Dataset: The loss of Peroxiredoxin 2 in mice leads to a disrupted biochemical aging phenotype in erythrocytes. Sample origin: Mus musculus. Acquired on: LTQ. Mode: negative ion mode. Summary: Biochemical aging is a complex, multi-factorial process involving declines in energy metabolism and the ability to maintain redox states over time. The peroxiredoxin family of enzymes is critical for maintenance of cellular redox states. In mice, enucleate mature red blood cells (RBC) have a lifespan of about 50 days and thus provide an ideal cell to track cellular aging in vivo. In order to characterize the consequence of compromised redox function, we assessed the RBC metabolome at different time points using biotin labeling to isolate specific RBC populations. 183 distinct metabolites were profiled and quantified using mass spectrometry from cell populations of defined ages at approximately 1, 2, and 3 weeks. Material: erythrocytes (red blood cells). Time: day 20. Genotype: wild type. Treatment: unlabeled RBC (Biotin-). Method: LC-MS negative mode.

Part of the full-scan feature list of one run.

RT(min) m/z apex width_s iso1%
4.92 156.2 3.5e3 6 -
4.92 433.3 3.5e3 2 -
4.92 462.1 3.5e3 2 -
4.92 397.2 3.4e3 2 -
4.92 857.9 3.1e3 3 -
4.92 529.2 2.7e3 2 -
4.92 553.4 2.7e3 2 -
4.92 362.2 2.5e3 5 -
4.92 548.7 2.4e3 3 -
4.92 411.6 2.3e3 4 -
4.92 484.3 2.2e3 6 -
4.92 595.6 1.7e3 6 -
4.92 496.7 1.4e3 6 -
4.92 699.1 1.4e3 3 -
4.92 252.1 1.2e4 2 -
4.92 210.1 1.0e4 2 -
4.92 250.3 9.7e3 3 -
4.92 303.2 9.1e3 2 17
4.92 261.1 6.2e3 2 -
4.92 286.8 4.7e3 18 31
4.92 373.6 4.7e3 2 -
4.92 607.2 4.6e3 1 -
4.92 493.0 4.1e3 3 -
4.92 631.3 3.7e3 7 -
4.92 276.1 3.4e3 2 -
4.92 347.3 3.3e3 2 -
4.92 302.2 3.3e3 3 -
4.92 421.1 3.0e3 4 -
4.92 472.5 3.0e3 2 -
4.92 315.6 2.9e3 2 -
4.92 802.4 2.9e3 2 -
4.92 389.0 2.8e3 2 -
4.92 419.9 2.7e3 4 -
4.92 570.3 2.6e3 5 -
4.92 712.4 2.3e3 4 -
4.92 555.9 2.2e3 8 -
4.92 545.8 2.2e3 4 -
4.92 434.0 2.2e3 2 -
4.92 585.9 2.2e3 3 -
4.92 569.4 2.1e3 4 -
4.92 543.8 1.8e3 6 -
4.92 435.1 1.7e3 6 -
4.92 557.2 1.3e3 5 -
4.93 268.6 6.1e3 5 -
4.93 544.2 4.6e3 2 -
4.93 374.3 4.0e3 4 -
4.93 467.9 2.8e3 2 -
4.93 398.4 2.7e3 7 -
4.93 274.3 2.7e3 6 -
4.93 410.7 2.5e3 3 -
4.93 497.0 2.3e3 2 -
4.93 324.4 2.2e3 7 -
4.93 549.2 2.1e3 2 -
4.93 476.0 2.1e3 2 -
4.93 572.7 2.0e3 3 -
4.93 644.4 1.7e3 2 -
4.93 430.1 1.6e3 6 -
4.93 561.0 1.6e3 3 -
4.93 612.2 1.5e3 3 -
4.94 376.3 9.7e3 2 21
4.94 292.7 7.2e3 3 -
4.94 502.7 3.5e3 3 -
4.94 656.1 3.3e3 4 -
4.94 483.1 3.2e3 3 -
4.94 603.4 3.1e3 3 -
4.94 606.1 2.7e3 3 -
4.94 404.3 2.4e3 2 -
4.94 259.7 1.7e3 5 -
4.94 554.4 1.5e3 3 -
4.95 480.1 8.6e3 3 23
4.95 176.1 3.7e3 7 -
4.95 343.3 3.1e3 3 -
4.95 396.7 2.6e3 4 -
4.95 217.2 2.4e3 3 -
4.95 443.3 2.2e3 7 -
4.95 666.3 2.0e3 5 -
4.95 534.0 1.6e3 2 -
4.95 419.4 1.5e3 5 -
4.95 285.2 7.2e3 2 -
4.95 286.4 3.2e3 4 -
4.95 477.7 2.5e3 3 -
4.95 439.8 2.0e3 7 -
4.95 453.8 1.6e3 3 -
4.95 694.1 1.4e3 3 -
4.96 311.2 1.2e4 5 -
4.96 360.2 1.0e4 2 27
4.96 386.7 3.3e3 5 -
4.96 462.3 2.5e3 3 -
4.96 369.1 2.1e3 4 -
4.96 497.9 2.1e3 3 37
4.96 549.3 1.8e3 2 -
4.96 414.3 1.7e3 3 -
4.96 854.5 1.6e3 4 -
4.96 438.4 1.5e3 3 -
4.96 454.7 1.4e3 4 -
4.96 546.5 1.4e3 4 -
4.97 328.5 5.7e3 8 -
4.97 309.3 3.5e3 5 -
4.97 388.9 2.8e3 2 -
4.97 464.8 1.9e3 2 -
